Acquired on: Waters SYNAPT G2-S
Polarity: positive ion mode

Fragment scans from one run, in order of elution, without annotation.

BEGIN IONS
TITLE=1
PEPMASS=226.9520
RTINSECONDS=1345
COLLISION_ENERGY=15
129.9090 41
132.9112 33
133.9138 30
134.8953 22
144.9205 57
148.9104 22
149.1541 20
149.9073 41
150.9052 32
150.9169 39
151.9012 26
156.8893 100
170.0854 51
183.0759 49
194.9653 23
203.2529 54
208.9872 38
END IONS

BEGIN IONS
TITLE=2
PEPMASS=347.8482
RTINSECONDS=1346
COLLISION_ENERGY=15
119.0338 13
136.0638 71
156.8852 11
162.8754 16
180.1668 16
204.8325 100
204.8405 21
205.1503 14
208.8417 13
211.8499 12
216.0015 16
222.8485 17
226.8656 13
229.8294 11
248.8258 21
266.8348 16
270.8460 16
287.8471 12
288.8129 11
296.1591 16
307.8656 23
311.8373 16
END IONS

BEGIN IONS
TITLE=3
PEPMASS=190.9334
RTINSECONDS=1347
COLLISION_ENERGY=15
103.9580 23
104.9571 29
107.0500 15
117.1330 20
132.9054 100
133.0386 45
134.8965 16
134.9035 32
135.0448 39
150.9142 64
151.9164 13
154.8325 21
157.0097 13
168.9214 18
177.9194 20
186.1056 22
END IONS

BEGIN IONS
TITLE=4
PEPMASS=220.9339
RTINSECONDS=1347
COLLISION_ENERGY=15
111.8924 100
126.9338 24
128.8723 25
132.9051 44
132.9183 23
132.9536 17
132.9974 26
133.1415 22
133.9138 63
149.8315 16
150.9099 20
151.9200 23
153.9091 25
155.9197 46
169.0661 41
178.9398 25
191.0789 24
195.8943 56
END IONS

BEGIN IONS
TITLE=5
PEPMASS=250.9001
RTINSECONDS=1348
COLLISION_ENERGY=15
110.1026 23
116.9320 25
118.9303 36
132.9041 26
133.9008 18
134.0747 43
134.9173 22
136.9072 17
140.9195 19
149.9070 100
149.9169 33
150.9117 21
150.9169 21
151.9240 61
163.8530 33
167.9214 22
176.8759 21
188.8587 42
194.9098 24
207.0107 30
208.8639 25
227.0818 20
END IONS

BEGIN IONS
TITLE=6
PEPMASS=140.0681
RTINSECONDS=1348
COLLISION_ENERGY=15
123.6213 100
END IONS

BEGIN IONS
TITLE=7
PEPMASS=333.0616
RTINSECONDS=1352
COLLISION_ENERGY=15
118.9256 58
130.1070 100
134.9096 46
144.8652 39
152.0574 41
169.1033 63
180.9062 46
196.8856 88
197.8326 53
208.9333 42
210.8324 49
236.8173 42
247.9961 46
249.8284 43
249.8352 47
256.0641 42
256.8268 44
258.2876 85
287.8494 99
296.8372 58
302.1589 41
331.2115 46
END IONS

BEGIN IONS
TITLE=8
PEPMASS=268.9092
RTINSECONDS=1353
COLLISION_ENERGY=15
132.9044 58
135.0036 37
138.9098 44
140.8727 36
153.0642 34
164.0385 28
171.8563 46
189.0479 28
192.8723 28
205.8643 69
206.9038 29
209.8757 38
210.8714 27
210.8775 100
211.8816 32
212.8817 29
214.8446 57
228.8895 30
245.8752 25
253.8724 25
254.8756 26
255.2113 26
END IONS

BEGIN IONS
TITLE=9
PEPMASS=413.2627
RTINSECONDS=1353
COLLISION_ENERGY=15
177.0555 57
201.8233 51
208.8634 52
228.8796 54
232.0442 44
232.8509 59
234.8100 100
237.8874 57
247.8212 46
262.7665 49
265.1994 77
265.7972 52
272.7975 52
282.8110 44
292.8517 44
304.7531 80
319.8052 56
327.7701 49
334.7950 64
355.8076 69
361.7792 52
378.7668 52
END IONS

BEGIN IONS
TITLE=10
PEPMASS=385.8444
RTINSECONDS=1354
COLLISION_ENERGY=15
186.9117 61
212.8282 47
216.8389 63
216.8563 43
220.8842 44
227.8161 36
228.8506 47
231.8061 44
237.1779 39
251.8154 43
252.3113 37
256.8514 55
267.7971 46
283.7885 49
287.8433 37
304.8058 100
304.8808 57
323.8250 71
325.8486 46
327.7876 41
340.8432 40
346.7556 38
END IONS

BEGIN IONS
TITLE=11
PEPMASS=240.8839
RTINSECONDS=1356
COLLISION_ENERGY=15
102.1315 80
113.9661 43
133.1309 43
139.8910 96
140.8737 45
144.9274 43
150.9144 39
154.8976 53
154.9052 98
159.8983 55
160.9170 39
167.9192 35
170.0733 47
170.9072 37
171.8887 100
172.8634 98
198.9323 65
226.1566 59
END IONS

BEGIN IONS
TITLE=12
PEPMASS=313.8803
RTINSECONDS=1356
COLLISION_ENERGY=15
134.8994 35
145.8988 55
168.8766 34
180.8950 51
189.8707 44
193.8712 46
200.8052 44
206.8524 38
207.8448 40
209.8536 40
209.8717 41
210.8536 100
240.8223 36
242.1387 41
248.8824 36
251.8309 48
255.8813 76
257.8556 40
261.8239 51
269.8350 40
297.8271 49
308.3391 46
END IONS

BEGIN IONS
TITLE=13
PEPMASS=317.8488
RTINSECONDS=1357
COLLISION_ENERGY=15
114.9161 81
118.9184 44
129.8778 44
141.0251 63
154.0474 51
177.0270 80
179.9139 46
180.9067 54
186.8755 44
209.8695 44
211.8577 46
212.1406 56
223.1462 51
230.8672 63
233.8394 54
238.8727 46
255.8345 51
257.0766 47
266.8062 100
272.8547 86
272.8872 81
287.8541 53
END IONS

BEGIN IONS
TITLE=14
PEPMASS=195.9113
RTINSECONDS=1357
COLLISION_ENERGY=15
132.9006 63
135.9026 100
138.9494 96
140.9614 85
158.9936 70
165.0706 59
183.9402 85
END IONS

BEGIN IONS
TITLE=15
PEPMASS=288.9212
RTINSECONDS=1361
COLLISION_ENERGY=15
132.9847 44
134.9403 63
136.9285 75
144.8676 44
156.1439 69
157.1570 52
162.8706 79
162.9136 58
171.1189 100
171.8599 52
186.8396 62
191.9962 63
193.1124 75
207.8784 46
210.8731 67
211.8593 50
212.8695 62
212.8812 46
226.8737 50
229.8677 67
250.8346 69
285.7012 54
END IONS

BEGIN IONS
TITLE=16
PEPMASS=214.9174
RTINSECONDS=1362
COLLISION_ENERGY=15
134.8988 100
END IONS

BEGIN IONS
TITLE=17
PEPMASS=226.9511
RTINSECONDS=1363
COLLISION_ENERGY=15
130.8935 18
132.9042 100
133.9037 17
136.9058 30
143.0732 73
148.9204 32
150.9039 21
152.9020 22
154.8912 29
157.8982 23
161.9919 28
162.1034 20
168.9215 20
178.8752 27
184.0786 26
189.0494 18
194.9171 20
END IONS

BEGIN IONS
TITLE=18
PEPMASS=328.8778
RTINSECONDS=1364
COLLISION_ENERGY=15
132.9241 49
140.9153 43
147.9087 67
187.8272 65
188.8384 41
204.8342 43
217.8422 79
233.8595 63
235.8557 41
244.8407 49
246.9247 39
248.8069 44
249.8287 52
249.8349 49
250.8442 75
263.8815 41
269.8415 52
270.8406 46
270.8500 54
287.8493 100
293.8743 52
306.8547 92
END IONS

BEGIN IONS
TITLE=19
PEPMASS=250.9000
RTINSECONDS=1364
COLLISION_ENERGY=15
128.0637 32
132.9040 32
133.9016 27
133.9085 17
134.0821 36
134.9039 16
149.9085 26
149.9277 26
150.9132 50
154.9985 15
155.9030 19
167.9219 100
182.9332 20
187.8986 33
194.9098 64
196.0536 18
200.1567 26
201.9292 21
206.8724 23
208.2072 21
226.8697 16
234.0934 23
END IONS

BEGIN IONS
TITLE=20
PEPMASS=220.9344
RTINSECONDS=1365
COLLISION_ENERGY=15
115.0559 32
116.9050 36
122.8569 23
132.9054 43
133.9135 100
134.8947 71
148.0769 23
149.9037 52
150.9147 30
157.9012 54
165.0706 58
167.8709 62
169.9191 57
169.9286 42
176.0367 49
180.9758 26
185.8548 28
191.0002 43
191.0877 41
193.0991 32
195.0809 28
207.0308 39
END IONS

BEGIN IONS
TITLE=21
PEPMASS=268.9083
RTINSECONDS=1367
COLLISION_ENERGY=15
100.9495 26
127.8854 27
133.9062 34
133.9113 26
135.0010 23
161.9439 23
171.8564 70
180.8713 36
182.9259 33
189.8690 28
190.8675 24
190.8884 23
192.8728 100
193.8678 38
209.0937 32
209.9043 40
210.8825 54
212.8839 43
228.8909 44
236.8704 37
239.1835 51
253.8655 24
END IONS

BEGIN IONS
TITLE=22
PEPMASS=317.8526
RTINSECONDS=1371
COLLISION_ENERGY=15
115.9814 83
129.9047 43
154.8946 61
157.2021 50
178.1789 100
186.8805 74
193.0869 76
197.0466 48
201.8768 98
201.8857 46
202.8993 48
208.9023 74
226.8704 65
231.8651 65
232.8248 52
236.9364 54
243.7923 78
248.8799 46
256.8478 57
259.8375 61
283.2054 65
292.1640 96
END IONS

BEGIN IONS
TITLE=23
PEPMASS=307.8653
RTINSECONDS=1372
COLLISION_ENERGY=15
114.0535 4
132.9015 4
142.9565 6
178.8841 4
192.8703 9
199.0690 5
208.8828 4
209.8735 100
210.7933 4
210.8760 30
211.8700 14
224.8946 6
227.8831 27
228.8818 5
245.8946 11
248.9009 4
249.8355 6
250.8908 8
250.8997 54
251.9005 7
268.9095 10
271.9046 6
END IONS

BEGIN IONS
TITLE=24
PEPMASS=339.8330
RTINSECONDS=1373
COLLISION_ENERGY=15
124.9440 68
132.9019 82
132.9067 69
133.9812 100
134.9400 55
161.8892 66
171.8606 61
189.8691 70
204.8337 100
218.8239 74
224.9651 57
233.8361 92
235.8316 49
265.8297 64
280.8363 55
282.8325 51
282.8534 51
293.7889 70
296.7958 60
302.7785 62
302.8659 57
334.1550 68
END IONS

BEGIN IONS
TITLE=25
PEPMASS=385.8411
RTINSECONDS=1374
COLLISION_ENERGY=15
136.0636 44
242.8922 75
248.8331 52
250.8047 46
251.8468 100
267.8066 49
276.8319 57
292.8107 46
296.7655 43
296.8189 74
298.7908 43
298.8081 84
299.8493 59
309.7971 43
312.0837 48
321.7334 43
322.8287 64
327.8391 86
329.7915 89
331.4002 56
353.7931 87
362.1269 49
END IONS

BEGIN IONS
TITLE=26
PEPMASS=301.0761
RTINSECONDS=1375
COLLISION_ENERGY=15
134.9432 82
157.8767 58
170.8634 42
172.8636 65
177.8918 45
192.8771 41
196.8730 38
200.8406 34
207.8783 51
209.8736 44
211.8854 96
214.8281 31
214.8786 55
227.8846 46
240.9122 54
245.8955 48
250.8961 100
255.7254 61
263.8260 62
275.9799 46
283.7711 42
298.7834 51
END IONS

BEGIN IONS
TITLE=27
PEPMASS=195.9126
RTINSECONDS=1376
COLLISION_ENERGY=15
107.9655 25
120.9531 60
133.9110 31
136.8994 19
138.9658 100
183.9355 36
END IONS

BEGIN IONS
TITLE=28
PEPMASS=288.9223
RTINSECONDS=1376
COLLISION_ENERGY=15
127.8881 24
128.8754 32
132.9038 51
138.0885 28
146.8580 18
151.0484 28
157.8945 26
172.8643 25
173.8599 22
189.8410 18
191.9172 20
192.8805 21
198.9001 21
206.9001 24
212.8685 100
214.9218 30
228.8134 19
229.8726 57
229.8916 17
232.8305 22
233.8928 20
256.9006 18
END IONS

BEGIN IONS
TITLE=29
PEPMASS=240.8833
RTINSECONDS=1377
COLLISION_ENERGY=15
119.9048 37
133.9109 41
134.8981 43
136.9071 61
148.9214 46
149.9071 89
151.9200 46
152.9035 50
153.9829 43
156.8924 52
166.9334 54
169.0522 100
172.8613 46
181.9164 48
184.8850 89
193.8757 39
196.8719 48
198.8880 54
198.9341 43
203.1078 57
204.8916 39
208.2010 37
END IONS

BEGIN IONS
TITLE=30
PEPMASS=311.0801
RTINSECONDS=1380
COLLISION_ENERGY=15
140.8762 11
140.9590 17
140.9642 10
156.0798 26
164.9096 11
187.8297 10
192.8702 20
194.0986 13
209.8701 33
209.8754 100
210.8683 12
210.8744 40
210.8815 9
211.8698 15
227.8837 38
228.8832 16
250.9032 30
251.1704 11
266.2210 9
268.8815 9
268.9116 10
311.0760 17
END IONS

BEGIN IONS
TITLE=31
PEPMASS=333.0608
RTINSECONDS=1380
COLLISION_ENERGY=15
131.0660 56
170.8692 42
175.2025 41
206.8504 56
206.9037 38
215.9315 44
219.9159 41
232.8309 75
240.8766 100
249.8296 52
250.8809 44
251.7145 41
254.8461 55
254.8763 41
266.9052 44
268.8688 86
269.8098 78
281.2022 39
281.7977 39
286.8389 44
297.8384 61
317.8539 41
END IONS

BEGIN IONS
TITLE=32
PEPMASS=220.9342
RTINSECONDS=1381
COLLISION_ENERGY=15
111.8944 44
134.9061 40
150.0388 100
165.3811 45
201.7357 50
END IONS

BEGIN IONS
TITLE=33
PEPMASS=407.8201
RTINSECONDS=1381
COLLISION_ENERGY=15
155.0148 90
170.8636 57
196.0195 59
202.8278 59
212.8275 71
228.8226 71
235.0760 69
236.8536 61
250.8553 61
264.7964 63
268.7983 59
268.9803 84
273.8071 100
274.8525 59
277.8128 57
286.1537 59
348.1106 96
348.7651 59
349.2343 67
352.0294 84
354.3212 63
371.8710 63
END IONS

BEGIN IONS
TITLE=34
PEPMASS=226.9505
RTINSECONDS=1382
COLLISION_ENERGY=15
109.1012 34
118.9816 20
132.9046 100
134.9199 20
136.9024 24
138.0342 29
148.9245 23
149.9076 90
150.9040 25
150.9155 18
156.8897 79
156.8958 47
159.0013 63
167.9189 23
169.8701 29
174.8527 33
174.9019 32
194.9776 27
200.9265 24
END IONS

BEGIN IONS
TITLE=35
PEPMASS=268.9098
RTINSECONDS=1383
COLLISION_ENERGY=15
111.0614 30
127.0327 36
132.9015 29
136.9052 33
139.8663 49
141.9834 61
146.1023 53
159.1121 46
171.8577 86
173.0648 55
173.9209 36
180.8920 45
184.8701 53
191.8623 30
192.8713 100
192.8830 46
197.7773 57
206.9069 38
208.8671 58
212.8689 37
212.9806 46
224.9126 50
END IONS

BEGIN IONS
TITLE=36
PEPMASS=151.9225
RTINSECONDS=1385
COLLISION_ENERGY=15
131.9131 100
136.0390 100
140.5993 89
END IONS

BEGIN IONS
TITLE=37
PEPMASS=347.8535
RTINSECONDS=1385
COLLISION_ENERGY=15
119.0365 36
136.0587 45
136.0638 87
152.9169 51
203.8370 61
204.8283 43
205.8332 62
248.8275 41
248.8354 56
249.8353 53
250.0802 37
255.8523 52
258.8351 86
262.8602 48
272.8546 43
274.8238 45
275.6968 100
287.8493 39
289.8489 38
302.8394 39
312.8380 57
313.8275 36
END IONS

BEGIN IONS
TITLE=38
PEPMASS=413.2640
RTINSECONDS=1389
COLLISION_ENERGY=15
136.0473 31
139.0960 26
164.8760 32
177.0612 35
183.0929 25
204.8320 44
216.9799 27
232.7891 29
260.7652 46
262.8635 24
265.8093 100
276.1972 29
277.8367 35
279.8383 27
284.8474 32
287.8621 44
302.8141 31
328.8136 45
334.7556 44
355.7960 33
355.8109 39
413.2610 28
END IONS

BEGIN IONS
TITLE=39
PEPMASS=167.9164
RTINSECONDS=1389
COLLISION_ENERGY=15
126.7855 100
END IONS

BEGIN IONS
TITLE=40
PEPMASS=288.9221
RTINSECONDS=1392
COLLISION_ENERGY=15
125.9073 40
127.8631 33
132.9023 88
132.9923 44
160.0840 37
171.8600 41
172.8613 100
173.0538 32
173.8635 53
177.9092 47
180.9242 31
191.9316 33
193.8670 37
209.8729 42
210.8752 81
211.8769 51
214.8872 31
215.8227 37
227.8799 80
229.8775 46
230.8910 51
255.2455 34
END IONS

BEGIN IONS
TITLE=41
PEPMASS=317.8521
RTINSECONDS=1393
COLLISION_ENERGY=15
100.9342 57
107.0594 50
116.9298 40
144.8679 57
153.0729 53
156.9259 43
172.8652 59
184.8899 40
194.8689 44
205.8873 78
213.8685 69
213.8743 60
224.8365 57
232.8299 66
236.8778 48
238.8760 50
249.2173 69
259.8445 64
264.8046 100
267.8282 52
278.8556 48
279.8223 55
END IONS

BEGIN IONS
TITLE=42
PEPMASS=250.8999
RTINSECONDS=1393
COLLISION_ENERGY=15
111.8695 24
131.0862 18
132.9043 100
133.9020 41
134.0579 24
138.9657 25
141.8722 22
149.9039 30
151.9209 65
157.8982 17
160.0716 17
168.0648 22
170.8907 19
184.9326 17
188.8365 18
196.9205 17
200.9238 17
204.8905 18
204.9170 17
225.1006 30
228.8482 17
246.0952 42
END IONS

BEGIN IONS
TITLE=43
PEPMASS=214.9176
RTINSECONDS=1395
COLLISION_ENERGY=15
104.9553 25
106.0700 88
122.9464 49
128.0608 33
133.9162 60
134.9068 40
136.9358 100
136.9839 31
140.9145 46
155.8620 46
180.0465 51
196.1364 35
196.8741 40
201.0482 51
END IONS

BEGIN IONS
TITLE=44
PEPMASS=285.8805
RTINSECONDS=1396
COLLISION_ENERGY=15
127.8755 5
130.9055 7
132.0789 5
156.9140 5
158.8673 8
172.8641 9
175.8569 5
192.8725 16
193.8685 6
194.1142 4
195.8893 8
207.8763 6
209.8733 100
210.8726 14
211.8721 11
226.9034 10
227.8774 17
227.8867 8
231.0775 7
245.8927 9
249.8711 5
250.9044 5
END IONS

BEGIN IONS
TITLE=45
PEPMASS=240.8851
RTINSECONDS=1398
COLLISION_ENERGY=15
122.0587 100
122.9498 97
135.9209 47
147.0422 69
155.8643 59
160.0779 62
173.1316 47
174.8614 66
177.1302 44
206.8794 50
END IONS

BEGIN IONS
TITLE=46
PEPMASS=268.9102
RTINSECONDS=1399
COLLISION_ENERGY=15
129.0720 31
162.9118 35
169.9457 61
171.8593 53
173.8571 29
189.8332 46
192.8668 100
201.8610 30
204.9123 24
207.8606 19
209.8730 73
210.8793 43
212.8339 26
212.8715 29
214.0792 28
214.8327 19
216.8857 22
223.8928 24
227.8810 20
233.8553 20
252.0993 19
253.9456 30
END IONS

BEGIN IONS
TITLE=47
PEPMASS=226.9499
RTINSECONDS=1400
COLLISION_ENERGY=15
101.0409 14
103.9703 13
130.9061 25
132.9059 100
149.9046 48
150.9125 35
151.9160 13
152.0184 43
154.1804 26
156.8870 23
156.8950 15
165.0666 25
165.9113 13
168.9165 15
178.9133 22
183.9709 15
185.8835 27
186.1082 22
189.0539 22
213.0723 21
END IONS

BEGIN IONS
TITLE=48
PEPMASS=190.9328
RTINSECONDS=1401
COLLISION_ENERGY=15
107.0503 69
107.9283 36
119.0495 26
130.9026 34
132.9016 100
132.9066 99
133.9022 54
134.8940 94
135.0471 73
136.0528 21
150.9142 21
150.9195 69
150.9492 51
152.9072 78
152.9158 30
153.9525 29
163.2128 38
168.9258 23
END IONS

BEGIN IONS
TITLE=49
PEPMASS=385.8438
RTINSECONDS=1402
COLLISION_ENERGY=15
138.9152 72
189.8306 57
201.8357 89
225.8237 66
229.7995 51
236.8758 62
254.8465 98
257.8519 75
265.8086 100
271.8495 67
272.7833 53
276.8246 74
277.8383 58
281.8084 53
286.7872 47
310.8752 47
316.7977 68
320.8662 58
323.8278 58
326.7962 60
329.8453 68
345.8892 57
END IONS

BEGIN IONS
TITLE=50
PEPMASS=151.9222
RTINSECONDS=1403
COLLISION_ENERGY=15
110.9251 100
117.1199 61
END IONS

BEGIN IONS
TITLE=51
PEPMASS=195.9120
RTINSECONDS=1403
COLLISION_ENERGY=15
112.0113 32
120.9511 28
120.9565 26
122.9464 13
136.9020 33
138.9661 100
152.9098 17
155.9930 16
168.0790 16
168.9039 31
END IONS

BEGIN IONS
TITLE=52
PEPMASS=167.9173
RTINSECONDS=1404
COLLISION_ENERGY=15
112.9627 52
132.9065 100
END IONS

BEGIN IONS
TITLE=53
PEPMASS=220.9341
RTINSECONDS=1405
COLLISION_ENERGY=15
111.0430 29
113.8889 28
113.9096 23
119.0877 33
122.9140 64
129.9077 35
132.9058 100
133.9013 77
133.9117 83
135.9028 43
137.0622 70
138.9632 29
141.8615 28
150.9120 51
151.9214 49
157.8985 23
159.0653 42
160.9396 33
172.8613 32
188.8631 23
191.0051 29
209.0757 35
END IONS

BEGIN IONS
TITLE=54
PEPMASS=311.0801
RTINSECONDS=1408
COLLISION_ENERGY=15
122.9517 7
136.0333 17
183.8013 8
184.0596 7
187.8308 9
189.0532 6
190.8762 6
191.8609 9
192.8708 12
193.8698 14
204.8317 32
209.8733 100
210.8687 13
211.8832 7
227.8819 23
229.8794 10
233.8371 6
245.8887 7
250.8992 27
251.9032 11
283.1752 6
297.8134 6
END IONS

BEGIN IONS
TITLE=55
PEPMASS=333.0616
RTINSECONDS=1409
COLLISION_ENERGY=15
112.9231 52
129.9364 72
144.0029 64
174.8931 78
186.9220 70
187.8254 100
189.8511 60
200.8856 78
216.8349 98
217.8431 64
228.2685 60
231.8518 52
232.8333 66
234.8297 52
235.7416 74
248.8815 100
249.8340 76
253.7460 62
254.3185 70
260.8412 98
262.8336 50
268.8681 92
END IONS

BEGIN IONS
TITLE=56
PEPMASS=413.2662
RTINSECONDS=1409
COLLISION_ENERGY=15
142.9495 40
158.9274 53
162.8821 53
189.0178 40
190.9065 47
204.8330 100
245.7664 37
249.8333 38
251.8347 61
252.0371 37
256.1109 60
262.7663 42
265.8035 71
265.8111 50
267.8044 51
280.8007 44
280.8350 51
325.8010 47
326.7924 51
326.8238 75
352.9210 51
355.7561 64
END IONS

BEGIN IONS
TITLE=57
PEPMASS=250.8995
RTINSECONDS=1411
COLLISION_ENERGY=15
124.8934 22
128.8708 17
132.8597 17
132.9039 64
133.9138 23
149.9037 31
150.9141 27
152.8752 14
153.8847 27
158.9135 17
167.9214 92
168.0464 16
169.9317 33
171.9149 24
178.9075 25
180.9211 21
193.1563 22
194.9095 100
194.9641 17
214.8459 46
214.8577 19
214.8979 21
END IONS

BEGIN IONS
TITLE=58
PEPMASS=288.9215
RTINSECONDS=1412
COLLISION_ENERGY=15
127.9273 15
132.9040 17
144.9288 20
167.8666 18
168.9229 22
172.8556 15
176.8739 18
187.0507 14
189.8707 27
199.0635 23
203.8953 21
205.8811 25
210.8716 28
211.8711 41
211.8775 51
212.8673 100
212.8849 19
214.8249 17
214.8544 32
227.8924 24
229.8700 70
260.9074 19
END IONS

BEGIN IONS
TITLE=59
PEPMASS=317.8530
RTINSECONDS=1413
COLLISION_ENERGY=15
100.9522 52
163.1103 48
174.8990 58
175.8736 78
178.0753 56
200.8293 40
203.8711 80
212.8291 52
212.8467 60
213.8434 42
215.8802 38
216.8346 76
233.8562 54
234.2808 46
235.8523 46
253.9003 58
255.8963 100
257.8824 50
258.8956 44
272.8825 52
281.1889 82
284.8326 40
END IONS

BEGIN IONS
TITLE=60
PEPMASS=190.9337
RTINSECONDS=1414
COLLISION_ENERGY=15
100.9500 14
104.9609 26
106.9777 15
107.0490 20
130.0647 34
132.9030 100
133.9012 24
133.9138 21
135.0450 71
149.9089 18
150.9137 13
150.9200 13
151.9160 12
171.8580 21
END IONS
